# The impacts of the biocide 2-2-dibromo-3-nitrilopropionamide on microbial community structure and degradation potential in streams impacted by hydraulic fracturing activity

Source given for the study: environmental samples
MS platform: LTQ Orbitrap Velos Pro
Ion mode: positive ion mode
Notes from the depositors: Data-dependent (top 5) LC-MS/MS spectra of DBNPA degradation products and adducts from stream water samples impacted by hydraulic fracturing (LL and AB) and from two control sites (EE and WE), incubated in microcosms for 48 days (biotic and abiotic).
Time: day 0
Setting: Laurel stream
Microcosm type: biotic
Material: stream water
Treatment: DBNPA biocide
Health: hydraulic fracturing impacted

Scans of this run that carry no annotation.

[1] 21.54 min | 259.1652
242.1387 : 999
241.1548 : 879
227.1754 : 389
225.1597 : 159
224.1281 : 94
223.1441 : 285
214.1438 : 239
210.1490 : 114
209.1648 : 783
205.1338 : 73
187.1439 : 66
156.1385 : 84
128.0707 : 69
120.0237 : 65
117.1385 : 87
114.0914 : 292
100.1120 : 291
98.0964 : 132

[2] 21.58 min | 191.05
175.9643 : 140
175.9201 : 51
175.0485 : 51
164.0005 : 47
162.9926 : 110
162.9561 : 99
159.1478 : 43
146.9978 : 122
145.9900 : 678
144.9821 : 834
141.8369 : 41
129.9586 : 999
126.9827 : 47
120.0236 : 322
119.0029 : 213
116.9872 : 395
98.9768 : 67

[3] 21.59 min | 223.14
207.0327 : 66
206.1174 : 51
205.1336 : 999
204.9513 : 91
195.1491 : 105
120.0237 : 153
98.0600 : 60
96.0807 : 909

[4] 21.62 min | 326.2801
309.2534 : 42
308.2697 : 999
280.0868 : 74
210.1489 : 60
209.1652 : 49
199.2169 : 105
182.1904 : 122

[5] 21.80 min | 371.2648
355.2421 : 999
354.2390 : 181
338.2156 : 244
337.2314 : 65
337.2132 : 42
245.2057 : 58
244.2020 : 52

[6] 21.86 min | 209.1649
209.1649 : 250
192.1384 : 98
139.0866 : 974
127.0867 : 626
110.0601 : 114
100.1120 : 999
96.0808 : 61
84.0807 : 51
83.0855 : 63
82.0651 : 47

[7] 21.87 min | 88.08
82.8943 : 42
71.0491 : 200
70.0651 : 999

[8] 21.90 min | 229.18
211.1715 : 999
209.1649 : 245
191.9183 : 50
188.0267 : 51
177.9408 : 60
167.8130 : 46
120.0236 : 334
117.1385 : 54
116.8740 : 54
109.1195 : 52
104.8813 : 49
89.9975 : 44
72.0097 : 47
62.9384 : 46
56.9281 : 56
55.0518 : 41

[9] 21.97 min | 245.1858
227.1755 : 585
210.1489 : 77
209.1649 : 999
199.9618 : 44
117.1387 : 80
100.1121 : 189

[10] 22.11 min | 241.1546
224.1282 : 337
223.1441 : 999
222.9930 : 62
205.1335 : 95
143.1179 : 86
114.0914 : 112

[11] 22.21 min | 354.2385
337.2122 : 999
336.2281 : 448
228.1597 : 41
227.1753 : 63
210.1489 : 154
209.1649 : 53

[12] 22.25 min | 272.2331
256.1737 : 209
256.1184 : 56
255.9132 : 45
255.1702 : 104
255.1339 : 149
230.9890 : 439
229.9810 : 999
228.1233 : 67
228.0015 : 61
195.0883 : 67
184.0975 : 41
120.0236 : 141

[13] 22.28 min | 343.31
326.2804 : 129
325.2959 : 173
297.9537 : 137
227.1754 : 472
209.1649 : 999
120.0235 : 43
100.1120 : 43

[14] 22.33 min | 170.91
157.9062 : 242
156.0344 : 294
154.1224 : 391
152.9031 : 905
138.0403 : 219
126.8785 : 272
120.0236 : 999
99.1341 : 214
94.8800 : 263
90.0438 : 377
54.9808 : 236
51.9328 : 226

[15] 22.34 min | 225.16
208.1333 : 365
207.1493 : 999
198.1490 : 64
196.1332 : 233
147.0442 : 65
143.1178 : 141
120.0234 : 46
105.0335 : 52
98.0964 : 655

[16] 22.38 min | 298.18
280.8860 : 450
280.1656 : 207
279.9431 : 139
270.8390 : 130
253.9637 : 180
253.1636 : 599
253.1286 : 140
252.8283 : 213
242.1624 : 999
241.1547 : 416
235.9531 : 535
224.1518 : 653
223.1441 : 748
214.1676 : 580
212.1284 : 80
207.9584 : 82
196.1570 : 790
120.0237 : 354

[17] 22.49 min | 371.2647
354.2386 : 999
353.2550 : 56
337.2122 : 273
336.2281 : 74
244.2020 : 105

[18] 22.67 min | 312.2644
295.2380 : 621
294.9714 : 46
294.2538 : 112
294.1447 : 50
277.2270 : 65
267.1427 : 53
266.9130 : 40
249.8733 : 51
244.2021 : 718
227.1755 : 506
210.1491 : 68
209.1648 : 878
185.2014 : 184
168.1747 : 999
120.0237 : 174
100.1121 : 86

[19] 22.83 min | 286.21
274.8892 : 87
271.1907 : 52
269.1861 : 314
268.2008 : 101
258.0063 : 626
248.1097 : 62
241.1542 : 181
240.9073 : 82
239.9958 : 999
198.9697 : 104
196.9541 : 83
186.9029 : 59
177.0676 : 673
169.8663 : 56
166.9586 : 59
141.0867 : 62
138.0367 : 52
120.0238 : 210

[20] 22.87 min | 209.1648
209.1649 : 144
192.1384 : 91
139.0866 : 952
127.0866 : 620
110.0601 : 123
100.1120 : 999
96.0807 : 63
84.0807 : 50
83.0855 : 61
82.0651 : 47

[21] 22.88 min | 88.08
71.0491 : 177
70.0651 : 999

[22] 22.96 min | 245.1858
227.1755 : 619
210.1489 : 85
209.1649 : 999
199.9617 : 51
117.1386 : 79
100.1121 : 154

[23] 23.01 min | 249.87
249.8725 : 999
237.2674 : 47
232.8694 : 135
231.8622 : 623
222.9827 : 51
218.2497 : 47
194.2427 : 43
187.0553 : 45
164.9375 : 50
157.8331 : 46
128.8696 : 51
120.0236 : 396
120.0002 : 52
108.9580 : 44
107.9662 : 44
105.9207 : 49
98.9264 : 48
75.1010 : 45

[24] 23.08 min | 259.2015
242.1752 : 46
227.1755 : 505
210.1490 : 147
209.1649 : 999
117.1387 : 52
100.1121 : 205

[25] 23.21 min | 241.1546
224.1282 : 302
223.1441 : 999
222.9929 : 66
205.1337 : 90
197.1649 : 43
143.1179 : 76
114.0914 : 132

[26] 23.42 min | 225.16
208.1332 : 338
207.1492 : 999
198.1488 : 50
196.1333 : 196
178.1228 : 47
147.0442 : 47
143.1179 : 103
120.0237 : 40
105.0335 : 49
98.0964 : 643

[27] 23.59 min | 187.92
187.9169 : 492
183.1516 : 55
180.0817 : 66
173.8848 : 55
170.0809 : 85
169.9062 : 999
159.9753 : 191
150.1371 : 61
144.0105 : 539
138.1141 : 56
129.9338 : 61
128.1607 : 51
120.9033 : 52
120.0236 : 412
98.9804 : 55
94.1273 : 54
59.9591 : 56

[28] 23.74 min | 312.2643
295.2380 : 655
294.2542 : 126
277.2278 : 55
244.2021 : 762
227.1756 : 390
212.1637 : 48
210.1491 : 105
209.1649 : 873
185.2012 : 175
168.1747 : 999
166.1589 : 54
120.0236 : 54
100.1120 : 134

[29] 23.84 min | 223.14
207.0324 : 117
206.1174 : 45
205.1335 : 965
204.9510 : 52
195.1490 : 120
154.0862 : 46
120.0235 : 182
98.0602 : 81
96.0807 : 999

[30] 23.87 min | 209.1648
209.1649 : 99
192.1384 : 97
139.0866 : 999
127.0866 : 629
110.0600 : 119
100.1120 : 967
96.0808 : 58
84.0808 : 51
83.0855 : 56
